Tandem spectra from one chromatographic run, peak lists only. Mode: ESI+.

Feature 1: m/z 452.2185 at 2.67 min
peak_mz & Int. \\
137.0618 & 33 \\
183.0653 & 28 \\
250.1792 & 26 \\
362.1024 & 42 \\
393.2094 & 569 \\
394.2140 & 122 \\
452.2190 & 999 \\

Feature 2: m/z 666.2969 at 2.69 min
peak_mz & Int. \\
89.0585 & 43 \\
136.0756 & 26 \\
189.0413 & 27 \\
221.0729 & 22 \\
251.0828 & 41 \\
252.0840 & 25 \\
258.0921 & 27 \\
277.0916 & 25 \\
391.1586 & 33 \\
404.7303 & 22 \\
503.2978 & 58 \\
504.3159 & 43 \\
513.7308 & 35 \\
516.0640 & 25 \\
531.1592 & 24 \\
547.2586 & 24 \\
551.3052 & 36 \\
565.6558 & 39 \\
566.3932 & 21 \\
569.3149 & 999 \\
570.3185 & 217 \\
571.3242 & 87 \\
571.9102 & 24 \\
584.2711 & 21 \\
586.2951 & 31 \\
599.3314 & 23 \\
622.0269 & 80 \\
647.2947 & 21 \\

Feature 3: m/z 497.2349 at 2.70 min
peak_mz & Int. \\
142.1053 & 12 \\
213.0403 & 9 \\
229.0354 & 8 \\
255.0651 & 8 \\
259.0533 & 8 \\
260.9851 & 8 \\
275.0782 & 12 \\
309.0672 & 8 \\
321.1450 & 10 \\
331.1780 & 11 \\
337.2006 & 8 \\
351.1128 & 10 \\
364.1216 & 8 \\
368.9720 & 12 \\
375.0799 & 12 \\
377.0307 & 13 \\
389.9706 & 8 \\
393.2196 & 9 \\
408.1928 & 9 \\
421.6897 & 10 \\
449.8366 & 12 \\
451.2031 & 10 \\
453.9889 & 8 \\
488.4997 & 9 \\
490.7434 & 15 \\
495.1671 & 24 \\
495.2401 & 330 \\
497.2365 & 999 \\

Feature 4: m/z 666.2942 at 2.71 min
peak_mz & Int. \\
111.0445 & 54 \\
180.9737 & 56 \\
189.0401 & 47 \\
207.0563 & 47 \\
227.9638 & 70 \\
233.0716 & 81 \\
251.0859 & 45 \\
321.1232 & 43 \\
355.1948 & 47 \\
386.2007 & 70 \\
414.0353 & 47 \\
432.1765 & 43 \\
435.1940 & 47 \\
453.2004 & 52 \\
463.2461 & 61 \\
481.2600 & 72 \\
494.2722 & 47 \\
497.2191 & 60 \\
539.2664 & 54 \\
551.1019 & 60 \\
563.0934 & 61 \\
567.3575 & 52 \\
569.3117 & 999 \\
570.3249 & 233 \\
571.3206 & 47 \\
571.4772 & 45 \\
585.2764 & 103 \\
589.3754 & 47 \\

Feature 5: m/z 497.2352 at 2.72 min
peak_mz & Int. \\
152.9619 & 8 \\
242.9881 & 7 \\
249.1178 & 6 \\
251.0753 & 7 \\
256.2298 & 5 \\
257.1117 & 7 \\
261.1037 & 6 \\
305.1668 & 7 \\
310.1122 & 8 \\
320.9916 & 6 \\
352.2816 & 6 \\
393.2121 & 6 \\
441.9903 & 7 \\
475.3534 & 7 \\
488.9526 & 7 \\
495.1791 & 9 \\
495.2415 & 222 \\
495.4662 & 6 \\
497.2368 & 999 \\

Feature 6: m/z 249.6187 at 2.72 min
peak_mz & Int. \\
89.0599 & 57 \\
124.9912 & 25 \\
126.0436 & 50 \\
126.1624 & 30 \\
132.0578 & 27 \\
139.0537 & 102 \\
145.0177 & 201 \\
148.0575 & 81 \\
152.0603 & 67 \\
161.0647 & 381 \\
163.0277 & 292 \\
174.0705 & 86 \\
181.0373 & 186 \\
183.0766 & 254 \\
184.0853 & 28 \\
189.0433 & 213 \\
196.0866 & 163 \\
205.0914 & 510 \\
207.0540 & 401 \\
218.0928 & 57 \\
227.1045 & 999 \\
228.1086 & 38 \\
233.0360 & 38 \\
233.0688 & 213 \\
234.0713 & 52 \\

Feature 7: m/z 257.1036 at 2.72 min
peak_mz & Int. \\
89.0612 & 144 \\
119.0201 & 63 \\
125.0246 & 64 \\
130.0839 & 56 \\
138.0312 & 202 \\
140.0303 & 70 \\
145.0397 & 115 \\
147.0143 & 56 \\
147.0381 & 818 \\
148.0391 & 81 \\
148.1813 & 56 \\
160.0462 & 407 \\
161.0437 & 95 \\
174.0741 & 54 \\
178.1174 & 53 \\
179.0056 & 139 \\
182.0591 & 231 \\
203.0000 & 76 \\
204.0735 & 192 \\
205.0103 & 92 \\
219.0359 & 53 \\
223.7534 & 59 \\
227.1073 & 78 \\
235.0873 & 144 \\
248.0369 & 63 \\
249.0419 & 120 \\
253.0377 & 59 \\
257.1055 & 999 \\

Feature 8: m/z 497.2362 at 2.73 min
peak_mz & Int. \\
437.2333 & 93 \\
438.2373 & 24 \\
495.2409 & 999 \\
497.2365 & 348 \\

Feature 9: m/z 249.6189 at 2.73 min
peak_mz & Int. \\
89.0591 & 212 \\
119.0040 & 40 \\
120.0462 & 36 \\
126.0437 & 71 \\
139.0514 & 218 \\
145.0185 & 128 \\
146.0559 & 35 \\
152.0529 & 37 \\
161.0131 & 41 \\
161.0632 & 245 \\
163.0252 & 209 \\
181.0365 & 106 \\
182.0788 & 35 \\
183.0804 & 316 \\
185.9382 & 35 \\
187.0213 & 51 \\
189.0422 & 199 \\
196.0865 & 41 \\
205.0898 & 586 \\
207.0531 & 521 \\
208.0580 & 46 \\
211.0442 & 53 \\
218.1011 & 58 \\
225.0674 & 117 \\
227.1050 & 999 \\
228.1082 & 87 \\
233.0690 & 175 \\
242.0964 & 56 \\

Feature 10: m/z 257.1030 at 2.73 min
peak_mz & Int. \\
104.0304 & 123 \\
123.0394 & 130 \\
132.0282 & 116 \\
133.0866 & 130 \\
138.0313 & 194 \\
142.0365 & 113 \\
147.0374 & 454 \\
148.0393 & 246 \\
159.0490 & 153 \\
160.0480 & 505 \\
160.9873 & 133 \\
161.0639 & 382 \\
162.0528 & 113 \\
170.0450 & 143 \\
178.9990 & 181 \\
182.0491 & 164 \\
183.0779 & 614 \\
192.0088 & 143 \\
203.0660 & 116 \\
204.0724 & 249 \\
212.0564 & 130 \\
213.0786 & 119 \\
225.0892 & 119 \\
227.1048 & 167 \\
233.0752 & 126 \\
235.0890 & 123 \\
255.0932 & 116 \\
257.1065 & 999 \\

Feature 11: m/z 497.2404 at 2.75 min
peak_mz & Int. \\
437.2349 & 121 \\
438.2373 & 30 \\
495.2411 & 999 \\
497.2395 & 98 \\

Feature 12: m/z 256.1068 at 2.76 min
peak_mz & Int. \\
89.0596 & 68 \\
118.0267 & 106 \\
146.0412 & 97 \\
158.0831 & 113 \\
159.0472 & 100 \\
160.0462 & 90 \\
161.0423 & 68 \\
161.0624 & 77 \\
163.0329 & 142 \\
171.0688 & 93 \\
174.0758 & 135 \\
177.0847 & 74 \\
181.0659 & 119 \\
182.0564 & 81 \\
183.0795 & 284 \\
189.0461 & 84 \\
190.0787 & 151 \\
195.0165 & 64 \\
198.0741 & 84 \\
205.0936 & 161 \\
207.0527 & 103 \\
227.1042 & 287 \\
233.0697 & 52 \\
234.1010 & 77 \\
237.1425 & 55 \\
238.0420 & 74 \\
239.0830 & 61 \\
256.1064 & 999 \\

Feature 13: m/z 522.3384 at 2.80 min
peak_mz & Int. \\
87.0441 & 36 \\
89.0597 & 501 \\
90.0631 & 24 \\
131.0699 & 25 \\
133.0857 & 494 \\
134.0889 & 43 \\
177.1120 & 238 \\
178.1155 & 23 \\
221.1381 & 75 \\
265.1642 & 41 \\
271.1300 & 73 \\
309.1908 & 31 \\
353.2158 & 21 \\
415.2535 & 23 \\
459.2800 & 31 \\
503.3065 & 999 \\
504.3096 & 244 \\
505.3114 & 60 \\
520.3326 & 859 \\
522.3377 & 57 \\

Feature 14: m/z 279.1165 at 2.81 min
peak_mz & Int. \\
116.9625 & 137 \\
125.0231 & 159 \\
125.0832 & 83 \\
134.0282 & 73 \\
136.0352 & 78 \\
138.0303 & 164 \\
147.0384 & 635 \\
155.0834 & 81 \\
158.9714 & 73 \\
160.0475 & 293 \\
160.9903 & 125 \\
178.9985 & 366 \\
180.0005 & 81 \\
182.0589 & 958 \\
192.0121 & 73 \\
203.0041 & 134 \\
204.0704 & 156 \\
205.0149 & 242 \\
207.0139 & 71 \\
221.0156 & 81 \\
223.0245 & 147 \\
226.0904 & 76 \\
231.0326 & 130 \\
235.0911 & 259 \\
249.0450 & 264 \\
257.1006 & 235 \\
258.1037 & 90 \\
279.1167 & 999 \\

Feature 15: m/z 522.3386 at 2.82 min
peak_mz & Int. \\
87.0443 & 33 \\
89.0596 & 453 \\
133.0858 & 470 \\
134.0894 & 31 \\
175.0957 & 21 \\
177.1122 & 234 \\
221.1385 & 76 \\
265.1642 & 43 \\
271.1303 & 26 \\
309.1913 & 29 \\
353.2164 & 21 \\
415.2529 & 25 \\
459.2812 & 30 \\
503.3060 & 999 \\
504.3098 & 259 \\
505.3116 & 55 \\
520.3325 & 873 \\
522.3366 & 57 \\

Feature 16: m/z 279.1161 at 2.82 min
peak_mz & Int. \\
89.0597 & 182 \\
120.0287 & 94 \\
134.9739 & 185 \\
147.0375 & 826 \\
160.0459 & 115 \\
161.0610 & 191 \\
168.0546 & 233 \\
178.0817 & 106 \\
179.0020 & 130 \\
179.9988 & 91 \\
181.0618 & 145 \\
182.0562 & 306 \\
183.0782 & 121 \\
195.0513 & 136 \\
204.0719 & 269 \\
205.0038 & 154 \\
205.0732 & 176 \\
219.0311 & 100 \\
225.0893 & 242 \\
226.0809 & 85 \\
235.0917 & 103 \\
249.0399 & 185 \\
251.0760 & 124 \\
254.0082 & 82 \\
257.1074 & 100 \\
266.0493 & 121 \\
277.1001 & 209 \\
279.1168 & 999 \\

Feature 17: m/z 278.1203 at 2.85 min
peak_mz & Int. \\
79.0555 & 93 \\
117.0386 & 175 \\
139.0536 & 254 \\
146.0374 & 120 \\
149.0213 & 144 \\
155.0482 & 134 \\
159.0492 & 113 \\
161.0656 & 360 \\
168.0529 & 76 \\
174.0715 & 227 \\
183.0771 & 113 \\
190.0641 & 86 \\
202.0223 & 110 \\
203.0296 & 196 \\
203.0793 & 106 \\
204.0871 & 148 \\
205.0902 & 209 \\
207.0533 & 230 \\
208.0934 & 103 \\
209.0124 & 93 \\
213.9186 & 127 \\
218.0972 & 100 \\
224.1656 & 93 \\
227.1036 & 288 \\
241.1113 & 110 \\
249.1302 & 168 \\
251.0946 & 223 \\
278.1167 & 999 \\

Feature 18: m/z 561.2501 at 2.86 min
peak_mz & Int. \\
89.0611 & 60 \\
103.0370 & 33 \\
133.0854 & 56 \\
186.1362 & 35 \\
205.0697 & 34 \\
205.9370 & 43 \\
213.0171 & 31 \\
215.7723 & 34 \\
220.0907 & 34 \\
238.2230 & 38 \\
326.1623 & 35 \\
330.1576 & 37 \\
350.2101 & 55 \\
354.6663 & 33 \\
358.0294 & 50 \\
379.1221 & 43 \\
449.0382 & 37 \\
450.7453 & 35 \\
473.2760 & 34 \\
500.1143 & 35 \\
503.3169 & 59 \\
543.2941 & 35 \\
544.3289 & 33 \\
545.3174 & 41 \\
558.2892 & 42 \\
559.1456 & 43 \\
559.2391 & 51 \\
561.2487 & 999 \\

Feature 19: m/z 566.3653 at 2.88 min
peak_mz & Int. \\
87.0439 & 22 \\
89.0595 & 242 \\
133.0857 & 267 \\
177.1119 & 140 \\
221.1384 & 40 \\
265.1638 & 29 \\
309.1902 & 21 \\
547.3324 & 640 \\
548.3356 & 169 \\
549.3378 & 41 \\
564.3590 & 999 \\
566.3660 & 64 \\

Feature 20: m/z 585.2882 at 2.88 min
peak_mz & Int. \\
133.0907 & 5 \\
293.1397 & 6 \\
309.7057 & 7 \\
513.5017 & 6 \\
539.2769 & 5 \\
583.2945 & 79 \\
585.2881 & 999 \\

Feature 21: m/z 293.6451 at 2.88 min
peak_mz & Int. \\
89.0594 & 132 \\
126.0473 & 67 \\
133.0854 & 49 \\
139.0527 & 113 \\
145.0177 & 213 \\
161.0649 & 275 \\
163.0274 & 250 \\
174.0721 & 200 \\
181.0378 & 67 \\
183.0790 & 315 \\
189.0444 & 171 \\
196.0882 & 176 \\
205.0912 & 170 \\
207.0529 & 437 \\
218.0989 & 222 \\
225.0655 & 61 \\
227.1056 & 102 \\
233.0716 & 254 \\
240.1148 & 108 \\
249.1198 & 239 \\
251.0814 & 531 \\
252.0813 & 66 \\
259.0856 & 49 \\
271.1310 & 999 \\
272.1442 & 53 \\
277.0949 & 393 \\
278.0994 & 51 \\

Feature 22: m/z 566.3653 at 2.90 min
peak_mz & Int. \\
87.0441 & 32 \\
89.0596 & 338 \\
133.0858 & 343 \\
134.0895 & 25 \\
177.1119 & 157 \\
221.1377 & 53 \\
265.1641 & 30 \\
293.1438 & 39 \\
309.1894 & 22 \\
503.3041 & 21 \\
547.3323 & 677 \\
548.3357 & 185 \\
549.3375 & 43 \\
564.3588 & 999 \\
566.3646 & 65 \\

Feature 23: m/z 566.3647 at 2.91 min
peak_mz & Int. \\
87.0441 & 24 \\
89.0595 & 236 \\
133.0857 & 283 \\
177.1119 & 130 \\
221.1372 & 47 \\
265.1646 & 33 \\
309.1895 & 24 \\
547.3322 & 621 \\
548.3357 & 164 \\
549.3381 & 39 \\
564.3589 & 999 \\
566.3655 & 62 \\

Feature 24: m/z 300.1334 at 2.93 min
peak_mz & Int. \\
85.0643 & 47 \\
89.0566 & 78 \\
116.0730 & 62 \\
133.0829 & 58 \\
139.0519 & 63 \\
146.0403 & 118 \\
153.1282 & 63 \\
156.1493 & 49 \\
159.0514 & 145 \\
160.0471 & 65 \\
168.0533 & 127 \\
177.0431 & 127 \\
182.0635 & 60 \\
189.0443 & 65 \\
203.0765 & 165 \\
205.0149 & 56 \\
205.0949 & 54 \\
207.0548 & 82 \\
213.0187 & 51 \\
227.1048 & 47 \\
247.0692 & 63 \\
249.1160 & 207 \\
271.1317 & 96 \\
277.0826 & 56 \\
279.1224 & 74 \\
281.1598 & 51 \\
295.1077 & 49 \\
300.1350 & 999 \\

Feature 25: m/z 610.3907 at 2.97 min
peak_mz & Int. \\
87.0437 & 28 \\
89.0597 & 275 \\
133.0858 & 279 \\
177.1121 & 107 \\
221.1375 & 29 \\
315.1581 & 30 \\
591.3588 & 459 \\
592.3622 & 126 \\
593.3658 & 29 \\
608.3853 & 999 \\
610.3911 & 59 \\

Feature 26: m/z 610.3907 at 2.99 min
peak_mz & Int. \\
87.0437 & 26 \\
89.0596 & 256 \\
133.0857 & 264 \\
177.1121 & 117 \\
221.1378 & 36 \\
591.3583 & 468 \\
592.3618 & 140 \\
593.3649 & 27 \\
608.3847 & 999 \\
610.3909 & 65 \\

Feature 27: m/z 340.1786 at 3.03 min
peak_mz & Int. \\
89.0605 & 27 \\
90.0629 & 7 \\
133.0878 & 11 \\
144.0768 & 6 \\
161.0643 & 6 \\
166.0936 & 6 \\
233.0684 & 7 \\
251.0796 & 7 \\
277.0965 & 6 \\
281.0875 & 5 \\
316.1554 & 6 \\
329.6927 & 10 \\
337.1674 & 8 \\
337.6731 & 21 \\
338.1719 & 70 \\
338.6740 & 26 \\
340.1783 & 999 \\

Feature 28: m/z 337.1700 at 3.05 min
peak_mz & Int. \\
89.0601 & 129 \\
133.0858 & 60 \\
144.0781 & 43 \\
163.0276 & 20 \\
166.0898 & 66 \\
177.1130 & 34 \\
181.0381 & 12 \\
188.1016 & 43 \\
189.0433 & 20 \\
196.0853 & 15 \\
207.0548 & 38 \\
210.1154 & 35 \\
218.0989 & 29 \\
225.0633 & 13 \\
232.1296 & 17 \\
233.0692 & 42 \\
240.1128 & 13 \\
249.1171 & 16 \\
251.0799 & 49 \\
262.1265 & 12 \\
277.0956 & 45 \\
293.1450 & 14 \\
315.1580 & 78 \\
315.6565 & 13 \\
318.1965 & 12 \\
321.1230 & 21 \\
329.1905 & 39 \\
337.1705 & 999 \\

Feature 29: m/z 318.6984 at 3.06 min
peak_mz & Int. \\
80.0551 & 159 \\
87.0428 & 59 \\
89.0595 & 999 \\
90.0626 & 64 \\
102.0670 & 222 \\
107.0703 & 24 \\
111.0721 & 57 \\
124.0810 & 222 \\
131.0706 & 27 \\
133.0858 & 830 \\
134.0885 & 49 \\
142.0885 & 26 \\
146.0949 & 97 \\
155.0991 & 200 \\
164.1049 & 38 \\
168.1071 & 22 \\
177.1121 & 376 \\
178.1173 & 26 \\
199.1253 & 52 \\
221.1370 & 70 \\

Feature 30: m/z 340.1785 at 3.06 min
peak_mz & Int. \\
89.0592 & 19 \\
133.0855 & 19 \\
166.0907 & 7 \\
177.1105 & 6 \\
188.1029 & 11 \\
193.0664 & 5 \\
263.1300 & 5 \\
329.6906 & 6 \\
337.6672 & 12 \\
338.1732 & 52 \\
338.6758 & 9 \\
340.1785 & 999 \\

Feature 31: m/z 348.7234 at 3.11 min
peak_mz & Int. \\
80.0543 & 42 \\
87.0430 & 42 \\
89.0598 & 999 \\
90.0634 & 36 \\
102.0675 & 108 \\
107.0700 & 42 \\
122.0621 & 21 \\
124.0807 & 81 \\
131.0695 & 24 \\
133.0858 & 817 \\
134.0882 & 54 \\
144.0766 & 153 \\
146.0932 & 67 \\
155.0995 & 162 \\
166.0901 & 214 \\
168.1077 & 31 \\
177.1123 & 410 \\
178.1158 & 25 \\
188.1017 & 78 \\
199.1251 & 101 \\
210.1197 & 60 \\
221.1387 & 185 \\
239.1500 & 31 \\
243.1532 & 36 \\
265.1635 & 35 \\
283.1783 & 34 \\
340.2097 & 68 \\
340.7108 & 35 \\

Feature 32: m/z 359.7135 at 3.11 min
peak_mz & Int. \\
89.0592 & 999 \\
90.0635 & 59 \\
133.0857 & 618 \\
144.0768 & 482 \\
145.0162 & 45 \\
166.0894 & 615 \\
174.0725 & 41 \\
177.1113 & 344 \\
188.1035 & 557 \\
189.0438 & 52 \\
207.0557 & 127 \\
210.1161 & 327 \\
218.0998 & 70 \\
221.1389 & 103 \\
232.1280 & 184 \\
233.0684 & 143 \\
240.1126 & 64 \\
251.0789 & 145 \\
254.1437 & 75 \\
262.1273 & 42 \\
277.0956 & 111 \\
284.1344 & 52 \\
321.1190 & 60 \\
329.1860 & 40 \\
337.1723 & 186 \\
337.6736 & 65 \\
351.2020 & 458 \\
351.7032 & 208 \\

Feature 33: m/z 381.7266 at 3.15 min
peak_mz & Int. \\
89.0597 & 999 \\
102.0683 & 52 \\
133.0851 & 700 \\
144.0764 & 258 \\
166.0898 & 450 \\
177.1123 & 305 \\
178.1172 & 40 \\
188.1030 & 435 \\
189.0426 & 48 \\
199.1280 & 40 \\
207.0549 & 68 \\
210.1176 & 280 \\
221.1396 & 137 \\
232.1301 & 204 \\
233.0703 & 72 \\
240.1121 & 49 \\
251.0822 & 76 \\
254.1412 & 86 \\
276.1557 & 77 \\
277.0931 & 43 \\
283.1730 & 41 \\
359.1812 & 71 \\
362.2229 & 70 \\
362.7240 & 81 \\
371.2308 & 40 \\
373.2142 & 406 \\
373.7169 & 146 \\
374.2122 & 49 \\

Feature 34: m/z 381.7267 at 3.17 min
peak_mz & Int. \\
89.0595 & 999 \\
90.0624 & 51 \\
133.0856 & 681 \\
134.0904 & 45 \\
144.0765 & 349 \\
163.0276 & 65 \\
166.0895 & 567 \\
175.0964 & 86 \\
177.1121 & 409 \\
178.1133 & 50 \\
188.1033 & 514 \\
189.0447 & 53 \\
199.1262 & 58 \\
207.0553 & 72 \\
210.1167 & 259 \\
221.1391 & 118 \\
232.1289 & 226 \\
233.0691 & 67 \\
251.0797 & 85 \\
254.1431 & 127 \\
276.1577 & 49 \\
277.0966 & 47 \\
359.1819 & 117 \\
359.6841 & 62 \\
362.7232 & 90 \\
373.2153 & 540 \\
373.7157 & 143 \\
374.2168 & 53 \\

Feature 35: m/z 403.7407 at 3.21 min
peak_mz & Int. \\
89.0596 & 999 \\
90.0629 & 55 \\
133.0855 & 820 \\
134.0883 & 56 \\
144.0772 & 400 \\
155.0994 & 63 \\
166.0901 & 512 \\
177.1125 & 463 \\
188.1037 & 541 \\
189.0445 & 57 \\
199.1257 & 122 \\
207.0550 & 85 \\
210.1167 & 395 \\
221.1384 & 144 \\
232.1291 & 321 \\
243.1492 & 47 \\
251.0819 & 50 \\
254.1437 & 154 \\
265.1629 & 47 \\
276.1552 & 94 \\
373.2149 & 73 \\
381.1984 & 62 \\
384.2373 & 135 \\
384.7371 & 86 \\
393.2520 & 55 \\
395.2277 & 577 \\
395.7316 & 194 \\
396.2297 & 79 \\

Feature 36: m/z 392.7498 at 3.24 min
peak_mz & Int. \\
80.0543 & 61 \\
87.0427 & 59 \\
89.0596 & 999 \\
90.0631 & 37 \\
102.0677 & 107 \\
103.0397 & 45 \\
107.0704 & 44 \\
124.0813 & 77 \\
131.0696 & 34 \\
133.0858 & 909 \\
134.0888 & 58 \\
144.0767 & 168 \\
146.0928 & 42 \\
155.0991 & 182 \\
166.0907 & 196 \\
168.1079 & 33 \\
177.1123 & 558 \\
178.1135 & 33 \\
188.1041 & 164 \\
199.1259 & 212 \\
210.1165 & 53 \\
221.1384 & 234 \\
232.1321 & 35 \\
239.1480 & 31 \\
243.1518 & 91 \\
265.1656 & 53 \\
283.1763 & 32 \\
384.2384 & 99 \\

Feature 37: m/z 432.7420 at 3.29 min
peak_mz & Int. \\
89.0599 & 999 \\
133.0867 & 833 \\
138.0351 & 141 \\
147.0373 & 339 \\
155.0970 & 320 \\
160.0466 & 220 \\
166.0891 & 195 \\
173.0807 & 163 \\
177.1129 & 311 \\
178.9967 & 226 \\
194.8077 & 154 \\
195.0932 & 465 \\
204.0717 & 245 \\
217.1061 & 148 \\
219.1409 & 138 \\
221.1324 & 148 \\
226.0825 & 248 \\
249.1033 & 141 \\
254.1441 & 254 \\
262.1270 & 154 \\
291.1218 & 129 \\
350.6988 & 129 \\
353.2187 & 173 \\
415.2506 & 170 \\
424.2281 & 324 \\
424.7232 & 129 \\
425.2308 & 317 \\
430.7435 & 148 \\

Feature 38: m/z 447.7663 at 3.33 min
peak_mz & Int. \\
89.0595 & 999 \\
133.0856 & 869 \\
134.0906 & 69 \\
144.0770 & 285 \\
155.1008 & 68 \\
166.0902 & 435 \\
175.0962 & 74 \\
177.1127 & 447 \\
178.1140 & 59 \\
188.1038 & 446 \\
189.0439 & 49 \\
199.1267 & 57 \\
210.1167 & 246 \\
221.1394 & 188 \\
232.1316 & 318 \\
243.1519 & 57 \\
251.0798 & 63 \\
254.1426 & 216 \\
265.1629 & 62 \\
276.1575 & 169 \\
425.2274 & 54 \\
428.2644 & 125 \\
428.7640 & 57 \\
436.7765 & 95 \\
437.2755 & 71 \\
439.2526 & 640 \\
439.7557 & 248 \\
440.2564 & 108 \\

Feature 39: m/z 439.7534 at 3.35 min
peak_mz & Int. \\
80.0558 & 30 \\
87.0453 & 88 \\
89.0596 & 999 \\
102.0702 & 48 \\
107.0717 & 66 \\
131.0684 & 49 \\
133.0853 & 791 \\
134.0896 & 108 \\
144.0765 & 242 \\
145.0827 & 54 \\
155.0992 & 76 \\
166.0913 & 341 \\
175.0976 & 45 \\
177.1111 & 426 \\
178.1150 & 49 \\
188.1023 & 286 \\
210.1168 & 278 \\
221.1409 & 133 \\
222.1401 & 37 \\
232.1299 & 115 \\
239.1513 & 40 \\
243.1560 & 36 \\
254.1434 & 39 \\
276.1595 & 43 \\
283.1794 & 59 \\
428.7679 & 43 \\
437.2341 & 41 \\
439.7542 & 63 \\

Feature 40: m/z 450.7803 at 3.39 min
peak_mz & Int. \\
80.0540 & 110 \\
87.0412 & 49 \\
89.0592 & 777 \\
102.0679 & 152 \\
111.0764 & 30 \\
119.0348 & 23 \\
124.0808 & 293 \\
131.0672 & 22 \\
133.0856 & 999 \\
134.0898 & 74 \\
142.0919 & 28 \\
146.0937 & 58 \\
155.0985 & 270 \\
164.1034 & 61 \\
175.1005 & 68 \\
177.1123 & 652 \\
178.1163 & 51 \\
199.1240 & 145 \\
208.1328 & 40 \\
219.1232 & 44 \\
221.1366 & 157 \\
222.1396 & 32 \\
231.9990 & 20 \\
243.1546 & 71 \\
254.1384 & 25 \\
283.1738 & 27 \\
397.2424 & 23 \\
448.3585 & 22 \\

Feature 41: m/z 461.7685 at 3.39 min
peak_mz & Int. \\
80.0548 & 41 \\
87.0412 & 41 \\
89.0593 & 999 \\
90.0600 & 57 \\
102.0661 & 61 \\
103.0355 & 40 \\
111.0722 & 41 \\
124.0814 & 93 \\
133.0856 & 824 \\
134.0861 & 59 \\
144.0777 & 199 \\
155.0984 & 132 \\
166.0893 & 425 \\
175.0945 & 66 \\
177.1125 & 556 \\
188.1019 & 561 \\
190.1169 & 51 \\
199.1248 & 91 \\
210.1166 & 302 \\
221.1096 & 46 \\
221.1386 & 246 \\
232.1301 & 149 \\
243.1554 & 65 \\
254.1415 & 166 \\
265.1669 & 65 \\
276.1582 & 76 \\
284.1766 & 53 \\
371.2202 & 40 \\

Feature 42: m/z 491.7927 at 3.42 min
peak_mz & Int. \\
87.0451 & 58 \\
89.0596 & 999 \\
90.0620 & 60 \\
103.0400 & 65 \\
133.0855 & 741 \\
134.0891 & 79 \\
144.0764 & 250 \\
155.0985 & 74 \\
166.0912 & 307 \\
175.0957 & 100 \\
177.1115 & 400 \\
188.1028 & 378 \\
207.0536 & 62 \\
210.1167 & 287 \\
221.1380 & 191 \\
232.1306 & 307 \\
254.1442 & 231 \\
265.1629 & 88 \\
276.1580 & 163 \\
298.1642 & 63 \\
320.1794 & 75 \\
472.2894 & 191 \\
480.8037 & 155 \\
481.3090 & 139 \\
481.8049 & 67 \\
483.2788 & 810 \\
483.7798 & 306 \\
484.2822 & 96 \\

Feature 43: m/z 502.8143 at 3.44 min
peak_mz & Int. \\
80.0545 & 64 \\
87.0439 & 49 \\
89.0599 & 966 \\
90.0641 & 39 \\
102.0685 & 72 \\
122.0656 & 38 \\
124.0823 & 52 \\
131.0701 & 97 \\
133.0856 & 999 \\
134.0878 & 50 \\
144.0769 & 190 \\
155.1000 & 110 \\
166.0908 & 213 \\
177.1126 & 528 \\
178.1169 & 41 \\
188.1036 & 229 \\
199.1259 & 201 \\
210.1175 & 100 \\
221.1390 & 269 \\
232.1273 & 57 \\
243.1513 & 157 \\
254.1436 & 96 \\
265.1654 & 133 \\
309.1912 & 41 \\
327.2034 & 55 \\
494.2986 & 117 \\
501.2616 & 262 \\
502.8205 & 41 \\

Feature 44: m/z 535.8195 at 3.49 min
peak_mz & Int. \\
80.0545 & 82 \\
89.0602 & 999 \\
133.0854 & 998 \\
134.0880 & 112 \\
144.0772 & 176 \\
166.0897 & 427 \\
177.1139 & 479 \\
178.1150 & 109 \\
188.1036 & 326 \\
210.1168 & 320 \\
221.1389 & 228 \\
232.1270 & 289 \\
233.0719 & 70 \\
243.1524 & 86 \\
254.1429 & 290 \\
265.1652 & 92 \\
276.1576 & 247 \\
298.1711 & 109 \\
483.2773 & 74 \\
516.3116 & 139 \\
524.8264 & 290 \\
525.2371 & 67 \\
525.3298 & 112 \\
527.3074 & 799 \\
527.8099 & 637 \\
528.3076 & 161 \\
533.8458 & 112 \\
535.8166 & 605 \\

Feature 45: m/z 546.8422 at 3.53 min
peak_mz & Int. \\
87.0452 & 46 \\
89.0594 & 643 \\
90.0632 & 40 \\
131.0720 & 54 \\
133.0858 & 999 \\
134.0867 & 43 \\
144.0775 & 127 \\
155.1019 & 72 \\
166.0900 & 141 \\
175.0967 & 74 \\
177.1115 & 599 \\
188.1026 & 207 \\
199.1259 & 156 \\
210.1163 & 100 \\
221.1386 & 309 \\
230.1545 & 54 \\
232.1294 & 99 \\
239.1506 & 38 \\
243.1503 & 190 \\
254.1434 & 91 \\
265.1631 & 73 \\
276.1542 & 57 \\
295.6925 & 56 \\
298.1710 & 60 \\
397.2422 & 38 \\
538.3369 & 48 \\
545.2859 & 153 \\
546.8359 & 68 \\

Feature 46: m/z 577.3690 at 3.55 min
peak_mz & Int. \\
89.0598 & 844 \\
107.0688 & 60 \\
111.0754 & 59 \\
124.0811 & 56 \\
131.0725 & 62 \\
133.0858 & 999 \\
144.0772 & 215 \\
155.0987 & 61 \\
166.0914 & 155 \\
177.1109 & 357 \\
188.1006 & 94 \\
210.1183 & 135 \\
221.1388 & 107 \\
232.1315 & 105 \\
254.1402 & 65 \\
276.1554 & 75 \\
283.1790 & 72 \\
295.6894 & 82 \\
298.1686 & 76 \\
397.2473 & 60 \\
568.8564 & 283 \\
569.3128 & 55 \\
569.3598 & 239 \\
569.8578 & 119 \\
571.3341 & 699 \\
571.8406 & 194 \\
575.3109 & 115 \\
577.3671 & 343 \\

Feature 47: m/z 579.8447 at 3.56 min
peak_mz & Int. \\
89.0593 & 487 \\
117.0903 & 57 \\
131.0718 & 56 \\
133.0856 & 729 \\
144.0768 & 159 \\
166.0902 & 147 \\
177.1119 & 346 \\
188.1040 & 144 \\
193.0517 & 63 \\
199.1264 & 85 \\
210.1179 & 154 \\
221.1339 & 86 \\
232.1313 & 137 \\
237.0722 & 55 \\
243.1472 & 56 \\
254.1414 & 173 \\
265.1659 & 92 \\
276.1550 & 131 \\
298.1700 & 67 \\
568.8568 & 294 \\
569.3546 & 108 \\
569.8618 & 64 \\
571.3339 & 402 \\
571.8345 & 418 \\
572.3391 & 166 \\
577.3669 & 204 \\
577.8745 & 157 \\
579.8464 & 999 \\

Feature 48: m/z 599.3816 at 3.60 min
peak_mz & Int. \\
89.0601 & 708 \\
133.0843 & 999 \\
134.0891 & 115 \\
166.0909 & 96 \\
175.0955 & 213 \\
177.1130 & 473 \\
221.1443 & 178 \\
230.1539 & 96 \\
232.1314 & 180 \\
254.1417 & 123 \\
263.1582 & 102 \\
274.1791 & 88 \\
283.1816 & 90 \\
295.6862 & 123 \\
396.1598 & 102 \\
448.1168 & 88 \\
479.2521 & 117 \\
481.2534 & 88 \\
582.3562 & 98 \\
590.8693 & 389 \\
591.3664 & 340 \\
591.8681 & 141 \\
593.3406 & 526 \\
593.8417 & 125 \\
596.3247 & 115 \\
597.3217 & 145 \\
597.8282 & 141 \\
599.3817 & 266 \\

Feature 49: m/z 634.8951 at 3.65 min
peak_mz & Int. \\
87.0418 & 82 \\
89.0598 & 638 \\
90.0632 & 104 \\
133.0848 & 999 \\
144.0766 & 172 \\
146.0949 & 85 \\
166.0882 & 218 \\
177.1126 & 776 \\
178.1178 & 94 \\
188.1049 & 114 \\
199.1276 & 78 \\
210.1176 & 109 \\
221.1395 & 263 \\
227.1120 & 69 \\
232.1243 & 185 \\
243.1522 & 111 \\
254.1367 & 134 \\
265.1653 & 72 \\
287.1770 & 93 \\
295.6934 & 86 \\
298.1680 & 108 \\
309.1871 & 150 \\
320.1814 & 98 \\
371.2295 & 73 \\
375.2017 & 75 \\
626.3760 & 99 \\
633.3386 & 518 \\
634.8961 & 330 \\

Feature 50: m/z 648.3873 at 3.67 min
peak_mz & Int. \\
87.0449 & 157 \\
89.0592 & 810 \\
107.0686 & 69 \\
133.0854 & 999 \\
134.0910 & 84 \\
144.0778 & 135 \\
155.1006 & 81 \\
166.0865 & 77 \\
175.0974 & 95 \\
177.1125 & 708 \\
178.1151 & 85 \\
199.1247 & 243 \\
221.1389 & 374 \\
222.1457 & 92 \\
243.1494 & 253 \\
254.1398 & 91 \\
263.1529 & 73 \\
265.1644 & 220 \\
283.1673 & 62 \\
286.1764 & 57 \\
287.1760 & 65 \\
309.1877 & 162 \\
637.3799 & 90 \\
637.8685 & 62 \\
645.3567 & 90 \\
645.8840 & 368 \\
646.3858 & 361 \\
646.8824 & 61 \\

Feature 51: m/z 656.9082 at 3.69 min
peak_mz & Int. \\
87.0427 & 101 \\
89.0600 & 863 \\
113.0584 & 121 \\
124.0822 & 113 \\
133.0847 & 999 \\
144.0779 & 201 \\
166.0916 & 106 \\
177.1089 & 426 \\
179.1280 & 91 \\
188.1053 & 146 \\
201.1101 & 77 \\
210.1127 & 88 \\
221.1378 & 279 \\
232.1286 & 137 \\
243.1528 & 137 \\
254.1427 & 155 \\
265.1605 & 168 \\
276.1536 & 159 \\
295.6983 & 168 \\
318.2060 & 109 \\
320.1876 & 73 \\
339.7175 & 63 \\
363.2074 & 74 \\
542.3351 & 61 \\
653.3757 & 64 \\
653.8860 & 68 \\
655.3559 & 356 \\
656.8992 & 159 \\

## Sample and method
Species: Homo sapiens
Mass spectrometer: maXis impact HD
Preparation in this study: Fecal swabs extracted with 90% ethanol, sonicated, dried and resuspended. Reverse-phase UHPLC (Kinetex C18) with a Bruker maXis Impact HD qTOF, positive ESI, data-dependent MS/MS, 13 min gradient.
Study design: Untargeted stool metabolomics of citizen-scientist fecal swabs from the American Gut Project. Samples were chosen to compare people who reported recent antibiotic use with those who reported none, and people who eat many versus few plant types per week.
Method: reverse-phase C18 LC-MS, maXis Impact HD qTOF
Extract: 90% ethanol-water
Material: stool (fecal swab)
Dataset: American Gut Phase 1 - Metabolomics
